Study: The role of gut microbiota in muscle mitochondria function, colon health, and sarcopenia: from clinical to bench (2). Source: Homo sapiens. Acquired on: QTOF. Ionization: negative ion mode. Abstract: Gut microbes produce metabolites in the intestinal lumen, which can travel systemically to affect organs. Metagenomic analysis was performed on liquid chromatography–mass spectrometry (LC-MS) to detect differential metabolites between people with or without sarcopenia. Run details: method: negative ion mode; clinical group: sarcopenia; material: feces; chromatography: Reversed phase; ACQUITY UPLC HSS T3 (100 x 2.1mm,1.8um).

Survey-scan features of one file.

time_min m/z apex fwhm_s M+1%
0.85 289.140 8.3e2 2 -
0.85 173.046 8.2e2 3 -
0.85 246.062 7.8e2 5 -
0.85 254.068 7.7e2 2 -
0.85 103.040 7.6e2 3 -
0.85 163.007 7.6e2 2 -
0.85 213.088 7.1e2 4 -
0.85 132.067 6.9e2 4 -
0.85 235.082 6.8e2 3 -
0.85 228.097 6.6e2 2 -
0.85 293.088 6.6e2 4 -
0.85 227.066 6.3e2 2 -
0.85 247.045 6.2e2 3 -
0.85 127.041 5.7e2 4 -
0.85 187.025 5.5e2 3 -
0.85 205.071 5.4e2 2 -
0.85 289.096 5.3e2 3 -
0.85 236.077 5.2e2 2 -
0.85 276.109 5.2e2 3 -
0.85 145.051 5.1e2 3 -
0.85 286.096 4.9e2 3 -
0.85 152.987 4.9e2 3 -
0.85 186.041 4.6e2 5 -
0.85 361.118 4.5e2 2 -
0.85 94.981 4.4e2 4 -
0.85 288.076 4.3e2 3 -
0.85 207.086 4.3e2 2 -
0.85 303.119 4.2e2 3 -
0.85 125.025 4.2e2 8 -
0.85 319.066 4.2e2 3 -
0.85 234.098 3.9e2 4 -
0.85 393.100 3.8e2 2 -
0.85 341.065 3.6e2 2 -
0.85 171.030 3.5e2 11 -
0.85 955.968 3.5e2 6 -
0.85 429.125 3.0e2 3 -
0.85 129.056 2.9e2 3 -
0.86 272.078 1.2e3 4 -
0.86 170.046 1.0e3 4 -
0.86 215.056 9.5e2 5 -
0.86 257.067 8.8e2 4 -
0.86 160.062 8.4e2 5 -
0.86 203.057 8.0e2 2 -
0.86 159.030 7.1e2 4 -
0.86 349.077 6.0e2 4 -
0.86 462.145 5.6e2 2 -
0.86 271.083 5.1e2 5 -
0.86 126.057 4.9e2 6 -
0.86 228.052 4.0e2 3 -
0.86 139.005 4.0e2 6 -
0.86 87.046 3.8e2 3 -
0.86 263.022 3.8e2 3 -
0.86 360.135 3.7e2 2 -
0.86 98.025 3.3e2 5 -
0.87 100.077 9.2e2 3 -
0.87 93.002 6.6e2 6 -
0.87 418.119 6.1e2 3 -
0.87 245.013 5.8e2 4 -
0.87 386.093 5.6e2 3 -
0.87 566.155 4.6e2 7 -
0.88 180.067 1.2e3 5 -
0.88 148.044 7.8e2 5 -
0.88 135.031 6.4e2 5 -
0.88 202.951 6.2e2 3 -
0.88 108.021 3.5e2 3 -
0.89 291.989 7.1e2 11 -
0.89 192.958 5.5e2 3 -
0.89 173.013 5.3e2 4 -
0.89 162.941 4.9e2 3 -
0.89 204.000 4.6e2 3 -
0.89 286.024 3.2e2 3 -
0.90 219.978 1.1e3 5 -
0.90 197.049 6.1e2 3 -
0.90 249.007 4.3e2 3 -
0.90 222.953 3.6e2 4 -
0.90 119.948 3.0e2 3 -
0.91 186.077 9.6e2 4 -
0.92 169.018 8.1e2 4 -
0.92 247.014 7.0e2 4 -
0.92 232.975 3.2e2 4 -
0.93 174.002 5.2e2 4 -
0.93 210.038 3.4e2 8 -
0.93 122.025 1.1e3 5 -
0.93 194.928 4.4e2 12 -
0.95 78.035 7.5e2 5 -
0.95 311.088 7.5e2 5 -
0.95 273.034 2.8e2 5 -
0.95 97.961 2.6e2 7 -
0.96 82.954 3.6e2 4 -
0.97 252.098 3.6e2 3 -
0.97 255.019 2.4e2 3 -
0.98 133.051 7.0e2 5 -
0.98 384.934 3.6e2 16 -
0.99 269.913 3.0e2 2 -
1.00 232.974 4.0e2 3 -
1.01 130.944 5.1e2 13 -
1.01 201.077 4.5e2 3 -
1.01 115.040 3.2e2 4 -
1.02 140.072 4.3e2 9 -
1.02 214.018 5.4e2 4 -
